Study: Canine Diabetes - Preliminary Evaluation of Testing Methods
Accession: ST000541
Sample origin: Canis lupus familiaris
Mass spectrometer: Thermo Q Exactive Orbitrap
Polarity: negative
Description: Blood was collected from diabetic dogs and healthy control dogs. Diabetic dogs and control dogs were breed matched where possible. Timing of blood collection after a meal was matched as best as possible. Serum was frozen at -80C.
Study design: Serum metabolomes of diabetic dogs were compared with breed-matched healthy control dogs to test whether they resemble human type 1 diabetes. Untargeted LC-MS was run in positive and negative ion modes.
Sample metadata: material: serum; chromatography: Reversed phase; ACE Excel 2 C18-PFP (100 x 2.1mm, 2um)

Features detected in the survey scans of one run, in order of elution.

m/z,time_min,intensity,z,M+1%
234.0257,1.04,8.6e4,-,-
201.0014,1.05,9.1e4,-,-
115.0036,1.05,4.2e5,1,5
244.9913,1.05,2.4e5,1,8
187.1087,1.05,1.1e5,-,-
146.9386,1.05,1.8e5,-,-
264.9654,1.05,1.2e5,-,-
190.9284,1.06,2.6e5,-,-
298.9168,1.06,1.7e5,1,15
198.9363,1.07,1.2e5,-,-
260.0885,1.07,8.7e4,-,-
152.9959,1.07,2.3e5,-,-
163.0248,1.07,6.9e5,1,6
89.0748,1.07,1.1e5,-,-
222.0076,1.08,2.0e5,1,5
293.0811,1.08,2.0e5,1,10
263.0518,1.08,1.2e5,-,-
139.0513,1.08,9.0e4,-,-
192.9788,1.08,8.3e4,-,-
196.0726,1.08,4.9e5,1,10
236.9685,1.08,1.4e5,-,-
247.0933,1.09,1.9e5,1,12
225.0438,1.09,2.6e5,1,12
156.9754,1.10,6.3e5,1,4
84.9903,1.10,1.6e5,-,-
175.0247,1.10,4.5e5,1,7
164.8360,1.10,4.2e5,-,-
131.0350,1.10,3.6e5,-,-
215.0152,1.10,2.3e5,-,-
89.0097,1.10,1.8e5,-,-
100.9879,1.10,1.2e5,-,-
240.9276,1.10,1.0e5,-,-
155.8742,1.10,9.6e4,-,-
270.0097,1.10,8.6e4,-,-
191.0197,1.10,4.5e5,1,6
246.0294,1.10,2.6e5,1,12
114.0196,1.10,2.6e5,-,-
221.9405,1.10,1.7e5,-,-
242.9434,1.10,1.6e5,-,-
148.9545,1.11,2.2e5,-,-
132.9950,1.11,2.2e5,-,-
160.0615,1.11,2.0e5,-,-
168.9812,1.11,1.9e5,-,-
226.9179,1.11,8.9e4,-,-
184.0591,1.11,8.5e4,-,-
262.0016,1.11,3.2e5,1,10
178.8839,1.11,1.0e5,-,-
222.9357,1.12,1.2e5,-,-
97.0039,1.12,1.0e5,-,-
250.9864,1.12,9.7e4,-,-
163.0611,1.12,8.6e4,-,-
218.9458,1.12,4.0e5,-,-
193.0174,1.12,2.8e5,1,8
187.0223,1.12,2.4e5,-,-
180.9733,1.12,2.3e5,-,-
231.0121,1.12,1.7e5,-,-
176.9935,1.12,1.0e5,-,-
233.0276,1.12,8.9e4,-,-
248.9926,1.12,8.8e4,-,-
226.9782,1.12,8.7e4,-,-
248.9603,1.13,1.5e5,-,-
146.9611,1.13,2.3e5,-,-
115.0400,1.13,1.5e5,-,-
103.0035,1.14,3.8e5,-,-
172.9405,1.14,2.1e5,-,-
322.8976,1.14,1.5e5,-,-
145.0618,1.14,1.2e5,-,-
130.0509,1.14,1.7e5,-,-
89.0102,1.15,1.9e5,-,-
164.9473,1.15,1.6e5,-,-
216.9300,1.15,1.2e5,-,-
203.0673,1.15,1.1e5,-,-
169.0618,1.15,3.3e5,1,9
111.0198,1.15,1.7e5,-,-
155.0098,1.16,4.4e5,1,5
323.0282,1.16,1.4e5,1,8
235.0389,1.17,3.6e5,1,9
74.0241,1.17,9.7e4,-,-
161.0091,1.17,2.5e5,-,-
89.1133,1.17,2.5e5,-,-
236.0597,1.17,2.4e5,-,-
146.0458,1.17,2.3e5,-,-
192.0336,1.17,1.4e5,-,-
174.0883,1.17,1.1e5,-,-
160.0249,1.17,8.7e4,-,-
71.0131,1.17,2.5e5,-,-
158.0456,1.17,1.9e5,-,-
158.0151,1.17,1.1e5,-,-
224.9991,1.18,1.5e5,-,-
126.9979,1.18,1.2e5,-,-
323.0073,1.18,9.6e4,-,-
98.0244,1.18,1.5e5,-,-
313.0038,1.18,1.1e5,-,-
278.1244,1.18,1.1e5,-,-
217.0120,1.18,9.3e4,-,-
217.0829,1.18,9.0e4,-,-
203.0426,1.18,8.4e4,-,-
208.9736,1.19,4.9e5,-,-
202.9778,1.19,1.1e5,-,-
90.9920,1.20,5.8e5,-,-
232.9389,1.20,3.2e5,-,-
270.9438,1.20,1.3e5,-,-
195.8109,1.20,8.9e4,-,-
202.0413,1.20,4.4e5,-,-
264.0118,1.20,1.2e5,-,-
129.0168,1.20,5.8e5,-,-
307.0344,1.20,5.5e5,1,15
244.9911,1.20,3.4e5,-,-
306.9980,1.20,2.7e5,-,-
269.0877,1.20,1.8e5,-,-
258.0957,1.20,1.3e5,-,-
336.0004,1.20,1.1e5,-,-
375.0220,1.20,1.1e5,-,-
268.9895,1.20,9.5e4,-,-
246.0051,1.21,2.6e5,-,-
178.9939,1.21,2.5e5,-,-
306.9616,1.21,2.2e5,-,-
278.9805,1.21,1.6e5,-,-
193.0351,1.21,1.5e5,-,-
220.9757,1.21,1.5e5,-,-
251.0772,1.21,1.3e5,-,-
245.0274,1.21,1.1e5,-,-
126.9980,1.21,1.0e5,-,-
71.0132,1.21,3.8e5,-,-
188.9490,1.21,3.0e5,-,-
124.0074,1.21,1.8e5,-,-
144.0302,1.21,1.8e5,-,-
253.0935,1.21,1.8e5,-,-
208.9831,1.21,1.1e5,-,-
163.0249,1.21,1.0e5,-,-
203.1036,1.21,1.0e5,-,-
173.0928,1.21,9.6e4,-,-
221.0777,1.21,5.2e5,-,-
264.9653,1.21,3.4e5,-,-
125.0011,1.21,2.9e5,-,-
112.9989,1.21,2.7e5,-,-
115.0205,1.21,2.4e5,-,-
100.9877,1.21,2.1e5,-,-
115.0035,1.21,1.8e5,-,-
231.0313,1.21,1.3e5,-,-
96.9692,1.22,6.6e5,-,-
117.0193,1.22,5.5e5,-,-
88.0401,1.22,4.7e5,-,-
262.9719,1.22,4.4e5,-,-
203.0140,1.22,3.4e5,-,-
148.9799,1.22,3.2e5,-,-
188.0562,1.22,1.6e5,-,-
243.0598,1.22,1.5e5,-,-
147.0298,1.22,1.2e5,-,-
217.0827,1.22,4.2e5,-,-
232.9748,1.22,4.1e5,-,-
278.1243,1.22,3.1e5,-,-
221.0120,1.22,3.0e5,-,-
269.0252,1.22,2.2e5,-,-
210.0882,1.22,2.1e5,-,-
128.0353,1.22,1.5e5,-,-
148.0073,1.22,1.5e5,-,-
167.0227,1.22,1.4e5,-,-
268.9776,1.22,1.2e5,-,-
368.1195,1.22,1.1e5,-,-
303.1306,1.22,1.0e5,-,-
92.0066,1.22,2.0e5,-,-
330.9955,1.22,1.6e5,-,-
188.0928,1.22,1.0e5,-,-
145.0142,1.23,2.0e5,-,-
324.0933,1.23,1.9e5,-,-
173.0090,1.23,1.9e5,-,-
234.1344,1.23,1.2e5,-,-
93.0076,1.23,8.5e4,-,-
313.0517,1.23,8.4e4,-,-
130.0146,1.23,1.6e5,-,-
208.9536,1.24,1.1e5,-,-
169.0617,1.24,9.1e4,-,-
187.1087,1.25,6.7e5,1,10
218.9820,1.25,5.3e5,1,6
103.0146,1.25,1.5e5,-,-
197.8079,1.25,2.8e5,-,-
199.8049,1.25,1.5e5,-,-
247.0568,1.25,1.9e5,-,-
165.0226,1.26,2.1e5,1,6
133.0507,1.26,1.0e5,-,-
91.0283,1.26,1.0e5,-,-
84.0087,1.26,9.9e4,-,-
277.0675,1.27,2.3e5,1,10
222.9356,1.27,1.2e5,-,-
299.0494,1.27,8.5e4,1,9
195.8108,1.27,2.4e5,-,-
175.0244,1.28,9.0e4,-,-
217.1192,1.28,1.9e5,1,11
88.0037,1.28,2.7e5,-,-
112.0039,1.29,8.7e4,-,-
92.9277,1.29,1.0e5,-,-
192.0336,1.30,3.4e5,-,-
178.8840,1.30,1.1e5,-,-
88.9010,1.30,1.2e5,-,-
89.0748,1.31,1.3e5,-,-
246.0416,1.31,1.1e5,-,-
221.0302,1.31,2.2e5,1,11
88.8992,1.31,1.4e5,-,-
117.0192,1.31,1.9e5,-,-
146.0459,1.32,3.7e5,1,7
89.0766,1.32,1.1e5,-,-
257.8190,1.33,1.2e5,-,-
255.8220,1.33,1.1e5,-,-
351.0567,1.33,2.8e5,1,15
88.9657,1.33,2.1e5,-,-
180.0336,1.33,1.8e5,-,-
111.0199,1.35,5.3e5,1,5
291.0833,1.35,4.1e5,1,13
144.0302,1.35,3.7e5,1,6
245.0777,1.35,3.0e5,1,12
169.0176,1.35,1.6e5,-,-
335.0733,1.35,1.5e5,1,15
100.9879,1.36,1.3e5,-,-
281.0545,1.36,2.3e5,1,13
216.0310,1.38,5.2e5,1,7
133.0507,1.38,3.5e5,1,7
278.0014,1.38,2.2e5,1,9
164.0387,1.38,2.0e5,-,-
175.0723,1.38,8.8e4,-,-
293.9739,1.39,8.9e4,-,-
210.9721,1.39,8.9e4,-,-
221.9407,1.40,1.2e5,-,-
153.0304,1.40,1.1e5,-,-
175.0440,1.40,8.9e4,-,-
311.0497,1.41,1.8e5,1,13
341.0284,1.41,1.4e5,-,-
355.0393,1.41,9.1e4,-,-
126.9360,1.43,1.1e5,-,-
334.9209,1.43,9.0e4,-,-
84.9903,1.44,1.6e5,-,-
150.0421,1.45,2.3e5,1,9
188.9129,1.45,2.2e5,-,-
88.9655,1.45,2.0e5,-,-
197.8079,1.45,1.7e5,-,-
89.0768,1.45,1.0e5,-,-
172.9405,1.46,2.1e5,-,-
255.8221,1.46,1.2e5,-,-
257.8190,1.46,1.1e5,-,-
195.8109,1.46,1.5e5,-,-
199.8049,1.46,8.3e4,-,-
89.0099,1.46,2.0e5,-,-
418.9028,1.46,1.7e5,-,-
204.9796,1.46,1.3e5,-,-
150.9628,1.46,1.0e5,-,-
262.9355,1.47,3.6e5,-,-
314.8970,1.47,1.2e5,-,-
88.8992,1.48,1.4e5,-,-
240.9278,1.48,1.1e5,-,-
89.0748,1.48,1.6e5,-,-
88.9011,1.49,1.2e5,-,-
298.9168,1.49,2.3e5,-,-
124.0075,1.49,9.7e4,-,-
135.0122,1.50,1.3e5,-,-
391.0626,1.53,5.2e5,1,19
301.0678,1.53,4.2e5,1,15
430.0712,1.53,2.1e5,1,18
89.0108,1.53,1.4e5,-,-
191.0198,1.53,9.4e4,-,-
316.0787,1.53,2.6e5,-,-
347.0732,1.53,1.4e5,1,23
416.0617,1.53,1.4e5,1,10
346.0887,1.54,5.7e5,1,12
334.0892,1.54,3.4e5,-,-
390.0788,1.54,3.0e5,-,-
300.0836,1.54,2.9e5,1,13
408.0893,1.54,2.7e5,1,17
256.0936,1.54,1.0e5,-,-
270.0733,1.54,1.0e5,-,-
386.0816,1.54,6.7e5,1,15
591.1902,1.54,5.1e5,1,30
340.0759,1.54,3.5e5,1,12
581.1613,1.54,2.3e5,1,27
335.0834,1.54,1.9e5,1,12
408.0634,1.54,8.6e4,-,-
545.1847,1.55,1.8e5,1,24
376.0527,1.55,8.7e4,-,-
134.8654,1.55,1.2e5,-,-
140.0462,1.55,9.2e4,-,-
346.0560,1.56,3.2e5,-,-
242.9434,1.56,2.0e5,-,-
178.9775,1.56,1.7e5,-,-
132.8679,1.56,1.6e5,-,-
154.9742,1.56,8.9e4,-,-
191.0436,1.56,8.7e4,-,-
165.0305,1.56,2.2e5,-,-
152.9785,1.56,1.9e5,-,-
80.0500,1.56,5.3e5,1,7
357.0816,1.56,1.6e5,1,18
106.0296,1.56,1.2e5,-,-
406.1468,1.56,1.0e5,-,-
336.1045,1.56,8.8e4,-,-
229.0464,1.57,4.2e5,1,8
139.0512,1.57,3.2e5,-,-
164.9272,1.57,2.6e5,-,-
102.9566,1.57,2.6e5,-,-
225.0049,1.57,1.8e5,-,-
104.9536,1.57,1.1e5,-,-
384.9836,1.57,9.0e4,-,-
151.0513,1.57,8.7e4,-,-
133.0507,1.57,4.6e5,1,7
281.0809,1.57,4.2e5,-,-
180.9733,1.57,3.2e5,-,-
288.0837,1.57,2.7e5,-,-
413.1577,1.57,2.7e5,1,23
297.0039,1.57,2.2e5,-,-
150.0196,1.57,2.0e5,-,-
146.9936,1.57,9.3e4,-,-
152.0353,1.57,2.0e5,1,9
343.0706,1.57,1.3e5,1,20
196.0249,1.57,1.0e5,-,-
238.0488,1.57,1.0e5,-,-
229.0293,1.57,8.3e4,-,-
335.1000,1.58,4.9e5,-,-
242.0782,1.58,3.5e5,1,10
190.9284,1.58,2.9e5,-,-
283.0780,1.58,1.6e5,-,-
203.0229,1.58,1.0e5,-,-
146.9386,1.58,2.1e5,-,-
144.0778,1.58,9.0e4,-,-
279.0233,1.58,4.7e5,-,-
286.9953,1.58,1.6e5,-,-
202.0833,1.58,1.1e5,-,-
340.9937,1.58,9.2e4,-,-
265.0116,1.58,8.6e4,-,-
158.8467,1.60,9.1e4,-,-
164.8361,1.60,4.0e5,-,-
100.9879,1.60,1.7e5,-,-
137.0357,1.60,1.1e5,-,-
173.9865,1.60,1.1e5,-,-
89.0109,1.64,1.5e5,-,-
89.0750,1.64,8.6e4,-,-
267.1097,1.65,9.7e4,-,-
116.0353,1.66,7.0e5,1,5
290.0881,1.68,1.0e5,1,16
199.8049,1.69,1.4e5,-,-
255.8220,1.69,1.2e5,-,-
154.9188,1.69,1.2e5,-,-
202.0721,1.70,1.5e5,1,11
164.9474,1.70,4.3e5,-,-
226.9179,1.70,2.3e5,-,-
89.0094,1.70,2.0e5,-,-
195.8109,1.71,2.3e5,-,-
100.9878,1.71,1.4e5,-,-
257.8191,1.71,1.2e5,-,-
88.9654,1.72,2.1e5,-,-
186.9296,1.72,1.0e5,-,-
196.8849,1.72,9.9e4,-,-
100.9878,1.72,1.3e5,-,-
270.9074,1.73,1.5e5,-,-
320.9145,1.73,1.0e5,-,-
314.8972,1.73,2.5e5,-,-
197.8079,1.74,2.8e5,-,-
98.9642,1.74,8.4e4,-,-
180.9124,1.74,1.1e5,-,-
186.9554,1.74,1.1e5,-,-
216.9093,1.76,3.7e5,-,-
118.9420,1.76,3.4e5,-,-
214.9502,1.76,1.3e5,-,-
253.0928,1.76,2.5e5,1,12
256.0938,1.76,1.4e5,-,-
98.9556,1.76,3.8e5,-,-
278.9799,1.77,1.3e5,-,-
83.0246,1.77,2.8e5,-,-
194.9274,1.78,5.0e5,-,-
278.9982,1.78,2.8e5,1,10
257.9932,1.78,2.2e5,-,-
92.0067,1.78,1.7e5,-,-
147.0299,1.78,1.6e5,-,-
288.8767,1.78,1.6e5,-,-
100.9878,1.78,1.4e5,-,-
290.8740,1.78,1.4e5,-,-
235.0084,1.78,1.3e5,-,-
131.0350,1.78,1.2e5,-,-
301.9829,1.78,1.1e5,-,-
196.0226,1.78,6.8e5,1,6
335.0493,1.78,3.1e5,1,12
206.0491,1.78,2.1e5,-,-
279.0596,1.78,1.3e5,1,11
168.0179,1.78,1.2e5,-,-
150.0171,1.78,9.3e4,-,-
318.0454,1.78,8.5e4,-,-
286.9700,1.79,1.7e5,-,-
285.0112,1.79,1.1e5,-,-
126.0198,1.79,9.4e4,-,-
240.0125,1.79,3.6e5,-,-
247.9843,1.79,2.8e5,1,7
166.0134,1.79,2.8e5,-,-
185.9939,1.79,1.7e5,1,6
164.0120,1.79,1.0e5,-,-
264.0102,1.79,8.3e4,-,-
238.0599,1.80,1.4e5,-,-
331.1257,1.80,9.4e4,-,-
300.0505,1.81,2.3e5,1,11
176.0563,1.81,1.1e5,-,-
292.0786,1.81,6.5e5,-,-
248.0887,1.81,1.1e5,-,-
198.0383,1.82,9.6e4,-,-
298.9168,1.83,3.2e5,1,18
71.0132,1.83,1.1e5,-,-
